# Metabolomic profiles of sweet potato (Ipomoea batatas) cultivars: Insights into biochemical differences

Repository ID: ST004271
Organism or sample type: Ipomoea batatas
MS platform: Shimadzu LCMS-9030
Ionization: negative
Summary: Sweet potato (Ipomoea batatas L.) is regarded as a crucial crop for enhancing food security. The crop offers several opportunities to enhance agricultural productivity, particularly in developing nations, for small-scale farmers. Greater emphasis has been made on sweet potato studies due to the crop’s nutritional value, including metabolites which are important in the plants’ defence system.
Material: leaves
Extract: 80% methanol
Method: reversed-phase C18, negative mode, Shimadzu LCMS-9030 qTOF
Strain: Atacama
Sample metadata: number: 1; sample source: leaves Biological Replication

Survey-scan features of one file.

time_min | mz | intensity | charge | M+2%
11.58 | 102.9484 | 1.1e3 | - | -
11.58 | 232.7640 | 4.3e3 | - | -
11.58 | 328.8288 | 1.6e3 | - | -
11.58 | 334.8637 | 1.5e3 | - | -
11.58 | 136.9094 | 1.2e3 | - | -
11.58 | 358.8125 | 1.0e3 | - | -
11.59 | 498.7845 | 2.5e3 | - | -
11.59 | 258.9160 | 1.8e3 | - | -
11.59 | 492.7721 | 1.1e3 | - | -
11.60 | 326.8304 | 3.8e3 | 1 | -
11.60 | 340.8346 | 1.8e3 | - | -
11.60 | 236.7591 | 1.6e3 | - | -
11.61 | 472.8343 | 1.0e3 | - | -
11.61 | 136.8625 | 2.0e3 | - | -
11.61 | 554.7212 | 1.2e3 | - | -
11.61 | 373.8350 | 1.1e3 | - | -
11.62 | 476.7762 | 1.0e3 | - | -
11.62 | 180.8994 | 3.2e3 | - | -
11.62 | 338.8619 | 2.1e3 | - | -
11.63 | 420.8416 | 1.1e3 | - | -
11.63 | 308.8633 | 3.1e3 | - | -
11.63 | 484.8012 | 1.5e3 | - | -
11.64 | 221.9468 | 3.4e3 | - | -
11.64 | 322.8802 | 1.4e3 | - | -
11.64 | 298.8344 | 1.1e3 | - | -
11.65 | 521.7751 | 1.3e3 | - | -
11.65 | 424.7845 | 9.8e2 | - | -
11.66 | 453.7872 | 2.2e3 | - | -
11.67 | 410.8083 | 1.6e3 | - | -
11.67 | 484.7987 | 1.3e3 | - | -
11.67 | 309.8646 | 1.0e3 | - | -
11.69 | 386.8423 | 1.5e3 | - | -
11.72 | 375.8437 | 1.5e3 | - | -
11.73 | 392.7812 | 1.1e3 | - | -
11.76 | 177.9568 | 1.1e3 | - | -
11.77 | 340.8345 | 1.1e3 | - | -
11.79 | 309.8622 | 1.0e3 | - | -
11.79 | 178.9776 | 1.1e3 | - | -
11.80 | 241.8852 | 1.5e3 | - | -
11.83 | 309.8630 | 1.0e3 | - | -
11.85 | 241.8851 | 1.4e3 | - | -
11.86 | 338.8679 | 1.1e3 | - | -
11.90 | 219.0510 | 1.2e3 | - | -
11.90 | 241.8840 | 1.5e3 | - | -
11.91 | 264.8740 | 1.0e3 | - | -
12.07 | 241.8860 | 1.1e3 | - | -
12.17 | 135.0449 | 1.1e3 | - | -
